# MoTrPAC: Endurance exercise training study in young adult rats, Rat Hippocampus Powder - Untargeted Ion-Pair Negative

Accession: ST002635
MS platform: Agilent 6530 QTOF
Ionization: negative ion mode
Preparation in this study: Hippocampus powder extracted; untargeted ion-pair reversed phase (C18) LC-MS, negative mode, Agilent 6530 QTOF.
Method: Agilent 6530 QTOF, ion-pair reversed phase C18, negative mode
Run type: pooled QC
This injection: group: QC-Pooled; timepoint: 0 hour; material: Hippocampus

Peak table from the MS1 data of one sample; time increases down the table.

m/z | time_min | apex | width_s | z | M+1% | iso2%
574.945 | 0.19 | 1.3e3 | 9 | - | - | -
590.942 | 0.23 | 1.1e3 | 29 | - | - | -
574.954 | 0.27 | 1.1e3 | 10 | - | - | -
310.202 | 0.30 | 1.7e3 | 8 | - | - | -
618.922 | 0.37 | 1.0e3 | 16 | - | - | -
552.885 | 0.42 | 1.2e3 | 8 | - | - | -
612.913 | 0.42 | 1.0e3 | 25 | - | - | -
700.927 | 0.43 | 1.1e3 | 23 | - | - | -
632.886 | 0.43 | 1.0e3 | 30 | - | - | -
692.910 | 0.45 | 1.5e3 | 9 | - | - | -
656.947 | 0.48 | 1.2e3 | 9 | - | - | -
616.918 | 0.50 | 1.3e3 | 9 | - | - | -
618.923 | 0.50 | 1.1e3 | 21 | - | - | -
658.933 | 0.52 | 1.0e3 | 20 | - | - | -
574.951 | 0.53 | 1.5e3 | 23 | - | - | -
614.923 | 0.55 | 1.1e3 | 44 | - | - | -
638.964 | 0.57 | 1.0e3 | 7 | - | - | -
518.951 | 0.60 | 1.1e3 | 32 | - | - | -
698.929 | 0.62 | 1.0e3 | 12 | - | - | -
592.935 | 0.67 | 1.2e3 | 10 | - | - | -
558.967 | 0.72 | 1.4e3 | 6 | - | - | -
532.919 | 0.72 | 1.1e3 | 27 | - | - | -
662.990 | 0.73 | 1.3e3 | 7 | - | - | -
540.968 | 0.75 | 1.3e3 | 32 | - | - | -
516.957 | 0.77 | 1.8e3 | 8 | - | - | -
698.924 | 0.82 | 1.0e3 | 11 | - | - | -
540.973 | 0.85 | 1.6e3 | 10 | - | - | -
576.941 | 0.87 | 1.2e3 | 15 | - | - | -
682.959 | 0.87 | 1.2e3 | 22 | - | - | -
116.929 | 0.88 | 2.1e3 | 9 | - | - | -
1037.930 | 0.90 | 1.8e3 | 14 | - | - | -
510.936 | 0.93 | 1.3e3 | 9 | - | - | -
658.940 | 0.93 | 1.0e3 | 12 | - | - | -
826.977 | 1.00 | 3.5e3 | 4 | - | - | -
684.982 | 1.00 | 3.3e3 | 11 | - | - | -
940.927 | 1.00 | 2.9e3 | 6 | - | - | -
660.967 | 1.02 | 4.8e3 | 3 | - | - | -
758.943 | 1.02 | 4.5e3 | 3 | - | - | -
1180.905 | 1.02 | 4.1e3 | 11 | - | - | -
644.989 | 1.02 | 3.2e3 | 4 | - | - | -
996.906 | 1.02 | 1.9e3 | 8 | - | - | -
201.034 | 1.07 | 4.4e3 | 5 | - | - | -
954.930 | 1.07 | 3.7e3 | 7 | - | - | -
870.925 | 1.07 | 3.5e3 | 6 | - | - | -
1118.939 | 1.07 | 2.8e3 | 7 | - | - | -
365.046 | 1.07 | 2.7e3 | 4 | - | - | -
1052.911 | 1.07 | 2.7e3 | 6 | - | - | -
1136.927 | 1.07 | 2.6e3 | 5 | - | - | -
1035.941 | 1.07 | 2.1e3 | 4 | - | - | -
592.958 | 1.07 | 1.9e3 | 4 | - | - | -
674.964 | 1.08 | 5.0e3 | 5 | - | - | -
381.021 | 1.08 | 4.6e3 | 5 | - | - | -
856.950 | 1.08 | 4.3e3 | 5 | - | - | -
1132.917 | 1.08 | 4.0e3 | 8 | - | - | -
945.977 | 1.08 | 2.9e3 | 8 | - | - | -
1117.944 | 1.08 | 2.4e3 | 8 | - | - | -
690.937 | 1.08 | 2.2e3 | 6 | - | - | -
918.943 | 1.08 | 2.1e3 | 6 | - | - | -
1122.829 | 1.10 | 4.0e3 | 6 | - | - | -
1097.933 | 1.10 | 4.0e3 | 6 | - | - | -
993.027 | 1.10 | 2.8e3 | 8 | - | - | -
447.053 | 1.10 | 2.1e3 | 4 | - | - | -
717.009 | 1.10 | 1.6e3 | 7 | - | - | -
1074.411 | 1.12 | 4.9e3 | 4 | - | - | -
1120.832 | 1.12 | 4.9e3 | 6 | - | - | -
1080.898 | 1.12 | 4.8e3 | 5 | - | - | -
254.978 | 1.12 | 4.7e3 | 6 | - | - | -
1023.915 | 1.12 | 4.6e3 | 5 | 2 | 62 | -
1108.859 | 1.12 | 4.6e3 | 6 | - | - | -
1115.412 | 1.12 | 4.5e3 | 5 | 2 | 92 | -
1129.889 | 1.12 | 4.5e3 | 5 | - | - | -
634.926 | 1.12 | 4.4e3 | 6 | - | - | -
1015.928 | 1.12 | 4.3e3 | 7 | - | - | -
1197.920 | 1.12 | 4.2e3 | 7 | 1 | 60 | -
1179.932 | 1.12 | 4.0e3 | 7 | 1 | 77 | 66
982.914 | 1.12 | 4.0e3 | 5 | - | - | -
1188.987 | 1.12 | 4.0e3 | 8 | - | - | -
983.911 | 1.12 | 4.0e3 | 6 | - | - | -
1123.400 | 1.12 | 4.0e3 | 5 | 2 | 113 | -
1044.957 | 1.12 | 3.9e3 | 6 | - | - | -
1155.415 | 1.12 | 3.9e3 | 5 | 1 | 91 | 74
864.970 | 1.12 | 3.8e3 | 6 | - | - | -
1107.424 | 1.12 | 3.7e3 | 5 | 2 | 111 | -
602.975 | 1.12 | 3.7e3 | 14 | - | - | -
1031.906 | 1.12 | 3.6e3 | 5 | 2 | 65 | -
1163.404 | 1.12 | 3.5e3 | 5 | 2 | 189 | -
1114.413 | 1.12 | 3.4e3 | 6 | - | - | -
1147.427 | 1.12 | 3.4e3 | 4 | 2 | 164 | -
354.958 | 1.12 | 3.4e3 | 5 | - | - | -
1082.949 | 1.12 | 3.4e3 | 8 | - | - | -
1041.886 | 1.12 | 3.4e3 | 4 | - | - | -
1178.879 | 1.12 | 3.4e3 | 10 | - | - | -
1189.419 | 1.12 | 3.4e3 | 8 | 2 | 146 | -
940.845 | 1.12 | 3.4e3 | 5 | - | - | -
1026.851 | 1.12 | 3.3e3 | 6 | - | - | -
1090.998 | 1.12 | 3.3e3 | 7 | - | - | -
1180.377 | 1.12 | 3.3e3 | 5 | - | - | -
1171.388 | 1.12 | 3.2e3 | 5 | - | - | -
1140.427 | 1.12 | 3.1e3 | 5 | - | - | -
1122.402 | 1.12 | 3.1e3 | 4 | - | - | -
1017.931 | 1.12 | 3.0e3 | 6 | - | - | -
934.918 | 1.12 | 3.0e3 | 6 | - | - | -
1137.879 | 1.12 | 3.0e3 | 4 | - | - | -
1106.422 | 1.12 | 3.0e3 | 6 | - | - | -
1108.979 | 1.12 | 2.9e3 | 8 | - | - | -
1058.432 | 1.12 | 2.8e3 | 7 | - | - | -
933.921 | 1.12 | 2.7e3 | 6 | - | - | -
1073.410 | 1.12 | 2.6e3 | 4 | - | - | -
1033.409 | 1.12 | 2.6e3 | 6 | 2 | 144 | -
1016.429 | 1.12 | 2.6e3 | 6 | 1 | 88 | -
1130.388 | 1.12 | 2.6e3 | 5 | - | - | -
1025.419 | 1.12 | 2.5e3 | 5 | 2 | 149 | -
1179.384 | 1.12 | 2.3e3 | 6 | - | - | -
536.945 | 1.12 | 2.3e3 | 5 | - | - | -
998.893 | 1.12 | 2.2e3 | 5 | 1 | 84 | -
1090.443 | 1.12 | 2.2e3 | 6 | - | - | -
1198.413 | 1.12 | 2.2e3 | 5 | 2 | 117 | -
1089.386 | 1.12 | 2.0e3 | 5 | - | - | -
1190.985 | 1.12 | 1.9e3 | 8 | - | - | -
865.050 | 1.12 | 1.8e3 | 6 | - | - | -
1034.026 | 1.12 | 1.8e3 | 8 | - | - | -
1172.395 | 1.13 | 4.4e3 | 6 | - | - | -
731.040 | 1.13 | 3.9e3 | 6 | - | - | -
1048.945 | 1.13 | 3.8e3 | 9 | - | - | -
1048.874 | 1.13 | 3.4e3 | 6 | - | - | -
967.939 | 1.13 | 3.4e3 | 7 | - | - | -
1196.411 | 1.13 | 2.8e3 | 9 | 2 | 223 | -
568.033 | 1.13 | 2.8e3 | 6 | - | - | -
1099.432 | 1.13 | 2.8e3 | 6 | 2 | 142 | -
1009.935 | 1.13 | 2.5e3 | 6 | - | - | -
946.977 | 1.13 | 2.4e3 | 6 | - | - | -
950.893 | 1.13 | 2.0e3 | 6 | - | - | -
830.023 | 1.13 | 1.8e3 | 7 | - | - | -
325.126 | 1.22 | 5.0e3 | 3 | - | - | -
242.081 | 1.22 | 2.4e3 | 4 | - | - | -
286.979 | 1.23 | 4.0e3 | 3 | - | - | -
271.004 | 1.23 | 3.0e3 | 7 | - | - | -
778.135 | 1.23 | 2.8e3 | 5 | - | - | -
667.231 | 1.23 | 2.6e3 | 4 | - | - | -
361.139 | 1.23 | 2.2e3 | 4 | - | - | -
660.158 | 1.25 | 4.9e3 | 3 | - | - | -
410.128 | 1.25 | 4.1e3 | 4 | - | - | -
1091.151 | 1.25 | 3.9e3 | 5 | - | - | -
792.245 | 1.25 | 3.8e3 | 4 | - | - | -
278.982 | 1.25 | 1.6e3 | 7 | - | - | -
464.078 | 1.25 | 1.1e3 | 4 | - | - | -
459.142 | 1.27 | 2.1e3 | 4 | - | - | -
507.144 | 1.28 | 4.7e3 | 5 | - | - | -
727.231 | 1.28 | 2.7e3 | 6 | - | - | -
364.092 | 1.28 | 2.3e3 | 9 | - | - | -
601.203 | 1.30 | 3.4e3 | 5 | - | - | -
982.301 | 1.30 | 2.0e3 | 5 | - | - | -
470.133 | 1.30 | 1.8e3 | 4 | - | - | -
988.357 | 1.30 | 1.6e3 | 3 | - | - | -
857.289 | 1.30 | 1.5e3 | 3 | - | - | -
1119.423 | 1.30 | 1.4e3 | 3 | - | - | -
645.248 | 1.30 | 1.2e3 | 5 | - | - | -
1041.493 | 1.32 | 4.5e3 | 4 | 1 | 65 | -
1193.617 | 1.32 | 1.6e3 | 4 | - | - | -
863.340 | 1.32 | 1.5e3 | 5 | - | - | -
869.396 | 1.32 | 1.1e3 | 4 | - | - | -
1047.548 | 1.33 | 4.5e3 | 4 | 1 | 42 | -
1073.394 | 1.33 | 3.4e3 | 6 | 1 | 61 | -
407.200 | 1.33 | 2.3e3 | 4 | - | - | -
669.340 | 1.33 | 2.3e3 | 4 | - | - | -
519.220 | 1.33 | 1.9e3 | 4 | - | - | -
276.131 | 1.33 | 1.8e3 | 4 | - | - | -
669.202 | 1.33 | 1.3e3 | 7 | - | - | -
738.328 | 1.33 | 1.1e3 | 4 | - | - | -
476.187 | 1.33 | 1.0e3 | 4 | - | - | -
595.317 | 1.35 | 4.9e3 | 4 | - | - | -
589.262 | 1.35 | 4.6e3 | 4 | - | - | -
1079.448 | 1.35 | 2.6e3 | 5 | 1 | 48 | -
464.247 | 1.35 | 2.5e3 | 4 | - | - | -
726.386 | 1.35 | 2.1e3 | 4 | - | - | -
539.199 | 1.35 | 1.8e3 | 4 | - | - | -
1057.416 | 1.35 | 1.6e3 | 4 | 1 | 51 | -
686.238 | 1.35 | 1.5e3 | 5 | - | - | -
634.233 | 1.35 | 1.3e3 | 4 | - | - | -
628.176 | 1.35 | 1.2e3 | 4 | - | - | -
452.136 | 1.37 | 4.0e3 | 5 | - | - | -
466.123 | 1.37 | 3.7e3 | 10 | - | - | -
277.059 | 1.37 | 2.4e3 | 6 | - | - | -
472.178 | 1.37 | 1.7e3 | 5 | - | - | -
796.284 | 1.37 | 1.5e3 | 5 | - | - | -
432.089 | 1.38 | 2.8e3 | 3 | - | - | -
454.141 | 1.38 | 2.3e3 | 5 | - | - | -
847.356 | 1.40 | 4.9e3 | 4 | - | - | -
307.074 | 1.40 | 4.9e3 | 4 | - | - | -
448.093 | 1.40 | 4.3e3 | 4 | - | - | -
716.286 | 1.40 | 4.3e3 | 4 | - | - | -
627.263 | 1.40 | 1.8e3 | 4 | - | - | -
369.100 | 1.40 | 1.5e3 | 5 | - | - | -
637.213 | 1.42 | 3.9e3 | 6 | 1 | 24 | -
867.254 | 1.42 | 3.8e3 | 5 | - | - | -
553.121 | 1.42 | 3.2e3 | 4 | - | - | -
1050.318 | 1.42 | 3.0e3 | 4 | - | - | -
543.170 | 1.42 | 2.8e3 | 4 | - | - | -
506.144 | 1.42 | 2.2e3 | 13 | - | - | -
905.205 | 1.42 | 1.7e3 | 4 | - | - | -
748.218 | 1.42 | 1.7e3 | 4 | - | - | -
1191.335 | 1.42 | 1.6e3 | 5 | - | - | -
879.284 | 1.42 | 1.4e3 | 7 | - | - | -
931.282 | 1.42 | 1.2e3 | 4 | - | - | -
1002.219 | 1.42 | 1.2e3 | 4 | - | - | -
800.213 | 1.42 | 1.0e3 | 5 | - | - | -
1018.224 | 1.43 | 4.8e3 | 4 | 1 | 18 | -
778.232 | 1.43 | 4.7e3 | 5 | 1 | 22 | -
919.251 | 1.43 | 4.4e3 | 6 | - | - | -
422.050 | 1.43 | 4.2e3 | 4 | - | - | -
835.159 | 1.43 | 3.7e3 | 5 | 1 | 23 | -
758.165 | 1.43 | 3.3e3 | 6 | - | - | -
617.149 | 1.43 | 2.8e3 | 6 | - | - | -
982.995 | 1.43 | 2.8e3 | 34 | - | - | -
1008.272 | 1.43 | 2.7e3 | 4 | - | - | -
1159.243 | 1.43 | 2.2e3 | 5 | - | - | -
889.234 | 1.43 | 2.1e3 | 4 | 1 | 56 | -
847.189 | 1.43 | 1.8e3 | 5 | - | - | -
988.210 | 1.43 | 1.5e3 | 5 | - | - | -
1171.276 | 1.43 | 1.3e3 | 5 | - | - | -
1102.314 | 1.43 | 1.2e3 | 5 | 1 | 56 | -
879.122 | 1.43 | 1.2e3 | 5 | - | - | -
1060.270 | 1.45 | 3.0e3 | 6 | 1 | 36 | -
1181.222 | 1.45 | 2.4e3 | 5 | - | - | -
915.156 | 1.45 | 2.1e3 | 6 | - | - | -
242.080 | 1.45 | 2.0e3 | 11 | - | - | -
1082.252 | 1.45 | 1.8e3 | 5 | - | - | -
857.139 | 1.45 | 1.8e3 | 5 | - | - | -
998.158 | 1.45 | 1.7e3 | 5 | - | - | -
895.091 | 1.45 | 1.2e3 | 4 | - | - | -
1139.177 | 1.45 | 1.2e3 | 6 | - | - | -
566.162 | 1.45 | 1.2e3 | 5 | - | - | -
633.122 | 1.45 | 1.1e3 | 5 | - | - | -
961.298 | 1.45 | 1.1e3 | 6 | - | - | -
591.068 | 1.45 | 1.1e3 | 6 | - | - | -
933.122 | 1.45 | 1.0e3 | 7 | - | - | -
899.184 | 1.47 | 3.3e3 | 5 | - | - | -
1056.176 | 1.47 | 1.8e3 | 6 | - | - | -
1197.193 | 1.47 | 1.7e3 | 6 | - | - | -
1078.155 | 1.47 | 1.4e3 | 8 | - | - | -
59.016 | 1.47 | 1.1e3 | 9 | - | - | -
921.168 | 1.47 | 1.1e3 | 6 | - | - | -
937.137 | 1.47 | 1.1e3 | 8 | - | - | -
643.070 | 1.48 | 2.6e3 | 14 | - | - | -
810.164 | 1.48 | 2.3e3 | 10 | - | - | -
606.119 | 1.48 | 2.1e3 | 14 | - | - | -
971.248 | 1.48 | 1.9e3 | 9 | - | - | -
173.009 | 1.48 | 1.2e3 | 15 | - | - | -
929.201 | 1.50 | 4.7e3 | 11 | 1 | 28 | -
1092.201 | 1.50 | 3.2e3 | 8 | 1 | 49 | -
318.987 | 1.50 | 2.1e3 | 14 | - | - | -
790.099 | 1.50 | 2.1e3 | 15 | - | - | -
1108.171 | 1.50 | 1.9e3 | 12 | 1 | 42 | -
888.156 | 1.50 | 1.8e3 | 11 | 1 | 37 | -
1114.183 | 1.50 | 1.6e3 | 9 | - | - | -
826.135 | 1.50 | 1.6e3 | 12 | - | - | -
669.145 | 1.50 | 1.4e3 | 9 | - | - | -
1150.215 | 1.50 | 1.1e3 | 11 | - | - | -
993.230 | 1.50 | 1.0e3 | 8 | - | - | -
303.013 | 1.52 | 3.8e3 | 19 | - | - | -
1070.220 | 1.52 | 3.7e3 | 11 | - | - | -
647.163 | 1.52 | 3.7e3 | 12 | 1 | 25 | -
951.183 | 1.52 | 2.7e3 | 12 | 1 | 31 | -
1066.122 | 1.52 | 2.4e3 | 6 | 1 | 40 | -
806.069 | 1.52 | 2.2e3 | 15 | - | - | -
1112.268 | 1.52 | 2.0e3 | 8 | 1 | 39 | -
967.153 | 1.52 | 1.6e3 | 11 | 1 | 47 | -
973.164 | 1.52 | 1.5e3 | 9 | - | - | -
830.229 | 1.52 | 1.4e3 | 11 | - | - | -
1126.142 | 1.52 | 1.2e3 | 12 | - | - | -
1061.013 | 1.52 | 1.2e3 | 18 | - | - | -
425.145 | 1.52 | 1.2e3 | 9 | - | - | -
802.057 | 1.52 | 1.0e3 | 13 | - | - | -
1050.155 | 1.53 | 4.2e3 | 14 | 1 | 29 | -
78.960 | 1.53 | 4.2e3 | 19 | - | - | -
925.107 | 1.53 | 3.5e3 | 12 | 1 | 20 | 17
746.135 | 1.53 | 3.3e3 | 13 | 1 | 24 | -
1072.137 | 1.53 | 2.6e3 | 13 | - | - | -
314.028 | 1.53 | 2.5e3 | 15 | - | - | -
931.117 | 1.53 | 2.2e3 | 15 | - | - | -
174.041 | 1.53 | 1.8e3 | 12 | - | - | -
1130.151 | 1.53 | 1.8e3 | 12 | - | - | -
989.134 | 1.53 | 1.3e3 | 12 | - | - | -
1084.092 | 1.53 | 1.3e3 | 12 | - | - | -
222.015 | 1.53 | 1.2e3 | 8 | - | - | -
1134.249 | 1.53 | 1.2e3 | 12 | - | - | -
963.058 | 1.53 | 1.1e3 | 18 | - | - | -
607.120 | 1.53 | 1.1e3 | 11 | - | - | -
768.117 | 1.55 | 4.9e3 | 15 | - | - | -
627.098 | 1.55 | 4.0e3 | 15 | 1 | 24 | -
1149.127 | 1.55 | 3.4e3 | 12 | 1 | 38 | -
764.022 | 1.55 | 2.5e3 | 15 | - | - | -
1062.023 | 1.55 | 1.7e3 | 26 | - | - | -
965.999 | 1.55 | 1.6e3 | 12 | - | - | -
1094.118 | 1.55 | 1.2e3 | 17 | - | - | -
649.081 | 1.55 | 1.2e3 | 14 | - | - | -
965.058 | 1.55 | 1.1e3 | 14 | - | - | -
784.089 | 1.57 | 3.6e3 | 14 | 1 | 21 | -
986.125 | 1.57 | 3.2e3 | 12 | 1 | 30 | -
1088.106 | 1.57 | 3.1e3 | 12 | - | - | -
1066.124 | 1.57 | 2.8e3 | 12 | 1 | 35 | 33
486.079 | 1.57 | 1.7e3 | 16 | - | - | -
943.073 | 1.57 | 1.5e3 | 13 | - | - | -
1128.057 | 1.57 | 1.3e3 | 9 | - | - | -
1148.128 | 1.57 | 1.2e3 | 10 | - | - | -
502.051 | 1.57 | 1.1e3 | 14 | - | - | -
704.088 | 1.58 | 4.2e3 | 15 | 1 | 22 | -
867.089 | 1.58 | 4.1e3 | 12 | - | - | -
1191.174 | 1.58 | 4.0e3 | 12 | 1 | 33 | -
1169.191 | 1.58 | 3.1e3 | 12 | 1 | 33 | 31
1171.109 | 1.58 | 2.6e3 | 11 | 1 | 35 | -
1030.090 | 1.58 | 2.3e3 | 12 | - | - | -
1165.095 | 1.58 | 2.2e3 | 12 | - | - | -
1024.078 | 1.58 | 2.1e3 | 11 | 1 | 32 | -
1127.145 | 1.58 | 2.1e3 | 12 | - | - | -
1110.090 | 1.58 | 1.5e3 | 16 | - | - | -
1106.075 | 1.58 | 1.4e3 | 14 | - | - | -
910.139 | 1.58 | 1.3e3 | 12 | - | - | -
1071.222 | 1.58 | 1.2e3 | 12 | - | - | -
665.053 | 1.58 | 1.2e3 | 19 | - | - | -
1132.071 | 1.58 | 1.0e3 | 15 | - | - | -
601.020 | 1.60 | 3.6e3 | 14 | - | - | -
726.070 | 1.60 | 3.5e3 | 15 | - | - | -
1008.108 | 1.60 | 3.3e3 | 13 | 1 | 29 | -
460.003 | 1.60 | 3.1e3 | 15 | - | - | -
742.041 | 1.60 | 3.0e3 | 11 | - | - | -
883.059 | 1.60 | 2.7e3 | 14 | - | - | -
1187.078 | 1.60 | 2.6e3 | 16 | 1 | 26 | -
889.070 | 1.60 | 2.5e3 | 14 | 1 | 24 | -
623.004 | 1.60 | 2.4e3 | 16 | - | - | -
239.937 | 1.60 | 2.2e3 | 15 | - | - | -
1046.062 | 1.60 | 2.2e3 | 13 | - | - | -
563.069 | 1.60 | 1.8e3 | 15 | - | - | -
1064.027 | 1.60 | 1.4e3 | 11 | - | - | -
942.991 | 1.60 | 1.3e3 | 11 | - | - | -
1126.056 | 1.60 | 1.3e3 | 15 | - | - | -
1104.076 | 1.60 | 1.2e3 | 14 | - | - | -
1042.045 | 1.60 | 1.2e3 | 13 | - | - | -
985.124 | 1.60 | 1.2e3 | 12 | - | - | -
769.120 | 1.60 | 1.2e3 | 17 | - | - | -
923.011 | 1.60 | 1.1e3 | 12 | - | - | -
822.040 | 1.60 | 1.1e3 | 13 | - | - | -
59.015 | 1.60 | 1.1e3 | 13 | - | - | -
801.975 | 1.60 | 1.0e3 | 15 | - | - | -
585.051 | 1.62 | 3.5e3 | 17 | - | - | -
905.040 | 1.62 | 3.0e3 | 11 | - | - | -
748.053 | 1.62 | 2.3e3 | 12 | - | - | -
607.033 | 1.62 | 2.2e3 | 17 | - | - | -
1068.041 | 1.62 | 1.7e3 | 14 | - | - | -
383.098 | 1.62 | 1.5e3 | 19 | - | - | -
1193.089 | 1.63 | 1.3e3 | 12 | 1 | 44 | -
542.003 | 1.63 | 1.2e3 | 14 | - | - | -
953.100 | 1.63 | 1.2e3 | 16 | - | - | -
944.996 | 1.63 | 1.2e3 | 13 | - | - | -
947.088 | 1.65 | 2.7e3 | 16 | 1 | 31 | -
786.004 | 1.65 | 2.5e3 | 7 | - | - | -
466.014 | 1.65 | 2.1e3 | 15 | - | - | -
969.070 | 1.65 | 1.4e3 | 16 | - | - | -
1052.072 | 1.65 | 1.3e3 | 15 | - | - | -
1084.010 | 1.65 | 1.3e3 | 17 | - | - | -
985.040 | 1.65 | 1.2e3 | 15 | - | - | -
1105.993 | 1.65 | 1.0e3 | 14 | - | - | -
957.970 | 1.67 | 1.6e3 | 20 | - | - | -
1090.022 | 1.67 | 1.3e3 | 11 | - | - | -
640.973 | 1.67 | 1.2e3 | 10 | - | - | -
611.143 | 1.67 | 1.1e3 | 9 | - | - | -
499.951 | 1.67 | 1.0e3 | 10 | - | - | -
770.034 | 1.68 | 1.1e3 | 17 | - | - | -
927.024 | 1.70 | 1.7e3 | 16 | - | - | -
629.014 | 1.70 | 1.5e3 | 18 | - | - | -
949.003 | 1.70 | 1.1e3 | 12 | - | - | -
243.065 | 1.72 | 1.5e3 | 9 | - | - | -
111.020 | 1.73 | 1.6e3 | 10 | - | - | -
243.063 | 1.75 | 1.3e3 | 9 | - | - | -
145.062 | 1.75 | 1.0e3 | 11 | - | - | -
148.044 | 1.78 | 2.0e3 | 9 | - | - | -
117.929 | 1.78 | 2.0e3 | 8 | - | - | -
570.016 | 1.78 | 1.3e3 | 8 | - | - | -
375.135 | 1.78 | 1.3e3 | 7 | - | - | -
491.016 | 1.78 | 1.1e3 | 10 | - | - | -
476.059 | 1.78 | 1.0e3 | 4 | - | - | -
319.077 | 1.80 | 2.8e3 | 5 | - | - | -
577.041 | 1.80 | 1.0e3 | 6 | - | - | -
566.999 | 1.80 | 1.0e3 | 11 | - | - | -
470.040 | 1.81 | 1.6e3 | 8 | - | - | -
563.996 | 1.83 | 1.3e3 | 11 | - | - | -
388.035 | 1.83 | 1.1e3 | 10 | - | - | -
546.026 | 1.83 | 1.1e3 | 6 | - | - | -
141.017 | 1.85 | 2.3e3 | 8 | - | - | -
230.047 | 1.85 | 2.3e3 | 9 | - | - | -
581.968 | 1.86 | 1.0e3 | 9 | - | - | -
552.045 | 1.86 | 1.0e3 | 8 | - | - | -
545.016 | 1.88 | 1.3e3 | 18 | - | - | -
598.959 | 1.88 | 1.1e3 | 10 | - | - | -
474.968 | 1.90 | 1.3e3 | 16 | - | - | -
562.987 | 1.90 | 1.1e3 | 15 | - | - | -
463.012 | 1.95 | 1.9e3 | 20 | - | - | -
479.007 | 1.95 | 1.7e3 | 12 | - | - | -
146.966 | 1.95 | 1.3e3 | 12 | - | - | -
456.992 | 1.95 | 1.2e3 | 13 | - | - | -
